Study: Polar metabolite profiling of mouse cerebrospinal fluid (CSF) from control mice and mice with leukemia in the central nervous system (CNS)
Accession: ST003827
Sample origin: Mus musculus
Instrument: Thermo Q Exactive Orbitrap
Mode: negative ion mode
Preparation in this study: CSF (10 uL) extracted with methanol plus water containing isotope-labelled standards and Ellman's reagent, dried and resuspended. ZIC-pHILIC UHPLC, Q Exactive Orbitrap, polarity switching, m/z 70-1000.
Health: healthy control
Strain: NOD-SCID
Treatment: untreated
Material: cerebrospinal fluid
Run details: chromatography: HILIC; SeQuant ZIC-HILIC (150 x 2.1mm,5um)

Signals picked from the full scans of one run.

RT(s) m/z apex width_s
479 105.049 1.3e6 11
479 405.085 1.2e6 12
479 118.015 1.2e6 21
479 436.079 9.9e5 13
479 232.064 9.4e5 11
479 278.069 9.0e5 11
479 463.090 8.8e5 17
479 551.088 8.7e5 12
479 371.044 8.0e5 12
479 290.033 7.9e5 20
479 174.077 7.9e5 27
479 426.035 7.4e5 12
479 348.075 7.3e5 13
479 517.064 7.2e5 17
479 378.086 6.9e5 8
479 524.035 6.4e5 14
479 464.086 6.3e5 13
479 500.089 5.6e5 5
479 292.036 5.6e5 14
479 493.100 5.6e5 19
479 449.058 5.4e5 11
479 398.058 5.3e5 17
479 275.057 5.3e5 11
479 435.096 5.0e5 10
479 522.091 4.8e5 11
479 399.090 4.8e5 11
479 137.105 4.6e5 6
479 332.063 4.6e5 17
479 316.068 4.6e5 32
479 511.111 4.5e5 8
479 235.065 4.4e5 8
479 361.023 4.2e5 6
480 626.998 1.0e6 15
480 322.059 9.8e5 12
480 273.041 6.2e5 28
481 437.075 4.1e6 14
481 206.031 3.3e6 41
481 293.034 2.3e6 13
481 331.048 1.3e6 19
481 229.036 1.2e6 22
481 232.051 1.2e6 25
481 361.078 1.1e6 25
481 422.004 1.1e6 13
481 379.070 1.1e6 19
481 203.037 1.1e6 37
481 321.047 1.1e6 17
481 261.043 1.0e6 21
481 419.064 1.0e6 21
481 321.063 8.1e5 20
481 251.997 7.7e5 18
481 360.038 6.8e5 11
481 205.036 6.4e5 17
481 273.025 6.1e5 21
481 406.045 6.0e5 13
481 333.047 5.9e5 27
481 137.024 5.3e5 13
481 189.041 5.1e5 21
481 315.053 4.7e5 6
481 318.064 4.5e5 16
481 339.036 4.4e5 13
481 127.040 4.4e5 21
481 173.046 4.3e5 11
482 335.077 8.6e5 10
482 283.013 6.1e5 7
482 160.025 2.0e6 56
482 189.052 1.8e6 38
482 390.049 1.7e6 15
482 323.079 1.2e6 8
482 224.002 6.1e5 11
482 175.025 5.1e5 21
482 136.994 5.0e5 13
482 393.068 4.9e5 24
482 317.032 4.9e5 10
482 406.081 4.6e5 11
482 223.046 4.4e5 10
482 196.007 4.2e5 6
483 336.075 2.8e6 10
483 359.043 1.7e6 8
483 586.993 1.0e6 12
483 467.086 8.1e5 8
483 625.951 6.9e5 8
484 351.074 3.5e6 10
484 247.027 3.0e6 10
484 334.059 3.0e6 8
484 325.998 1.9e6 15
484 278.057 1.6e6 8
484 333.063 1.3e6 11
484 350.054 1.3e6 9
484 349.059 1.2e6 14
484 365.054 1.1e6 10
484 270.008 9.1e5 16
484 287.022 8.2e5 7
484 168.013 8.0e5 70
484 76.970 7.3e5 17
484 350.080 7.1e5 6
484 173.026 7.0e5 6
484 246.030 6.5e5 8
484 137.035 6.3e5 10
484 380.092 5.6e5 5
484 451.091 5.4e5 10
484 290.999 4.8e5 8
484 309.063 4.3e5 6
484 403.089 4.3e5 13
484 217.016 4.3e5 6
484 164.057 4.2e5 10
485 393.049 7.9e5 6
485 405.049 7.8e5 8
485 387.038 5.1e6 10
485 378.049 3.5e6 10
485 333.028 3.0e6 16
485 361.058 2.7e6 19
485 362.042 2.2e6 11
485 377.054 1.5e6 19
485 363.074 1.3e6 17
485 386.042 1.2e6 10
485 421.080 1.0e6 14
485 435.060 8.3e5 8
485 345.027 7.4e5 10
485 197.009 7.1e5 19
485 475.054 6.8e5 13
485 477.070 6.3e5 10
485 327.048 6.1e5 13
485 100.988 5.4e5 6
485 348.038 4.9e5 7
485 479.086 4.5e5 11
485 447.060 4.4e5 11
485 366.998 4.2e5 14
487 464.073 1.5e6 11
487 433.080 1.2e6 10
487 364.069 3.4e6 8
487 332.044 2.9e6 17
487 495.080 2.7e6 11
487 351.038 1.9e6 11
487 81.046 1.4e6 38
487 311.008 9.9e5 10
487 507.080 9.3e5 10
487 332.032 8.7e5 10
487 356.084 7.9e5 10
487 74.025 5.5e5 29
487 277.022 5.5e5 7
487 381.049 5.1e5 16
487 370.064 4.8e5 16
487 255.062 4.8e5 6
487 375.038 4.8e5 13
487 321.028 4.4e5 14
487 346.059 4.2e5 6
488 494.084 6.5e5 14
489 363.057 1.3e6 19
489 153.019 7.0e5 19
489 380.065 6.8e5 15
489 272.089 5.6e5 26
489 334.875 5.4e5 6
489 223.065 5.2e5 11
489 274.057 4.6e5 25
489 387.105 4.4e5 13
490 163.016 2.4e6 16
490 334.067 9.2e5 8
492 82.030 3.1e6 41
492 170.994 1.7e6 17
492 292.067 1.0e6 33
492 335.208 8.5e5 12
492 266.998 7.9e5 8
493 234.062 3.5e6 30
493 335.026 2.6e6 14
493 334.026 7.7e5 11
493 335.010 7.6e5 5
493 127.021 7.1e5 11
493 154.034 6.0e5 24
493 417.068 4.7e5 5
495 446.991 4.0e6 13
495 163.018 3.7e6 16
495 353.054 3.6e6 14
495 131.035 2.1e6 13
495 542.046 1.8e6 10
495 372.079 1.2e6 12
495 83.762 1.0e6 14
495 352.057 9.5e5 14
495 247.094 7.6e5 8
495 325.042 6.9e5 14
495 98.025 6.6e5 29
495 253.093 6.0e5 8
495 151.996 5.6e5 6
495 352.094 5.5e5 14
495 211.025 5.5e5 8
495 187.042 5.3e5 10
495 169.014 5.1e5 22
495 276.072 4.2e5 5
496 290.057 1.8e6 15
496 457.084 8.8e5 16
497 291.072 3.8e6 28
497 353.090 2.3e6 12
497 110.025 1.5e6 38
497 247.063 1.5e6 11
497 376.051 1.2e6 14
497 163.080 1.2e6 14
497 393.082 1.1e6 19
497 153.067 1.0e6 38
497 105.023 9.9e5 6
497 354.068 9.7e5 11
497 516.038 8.7e5 11
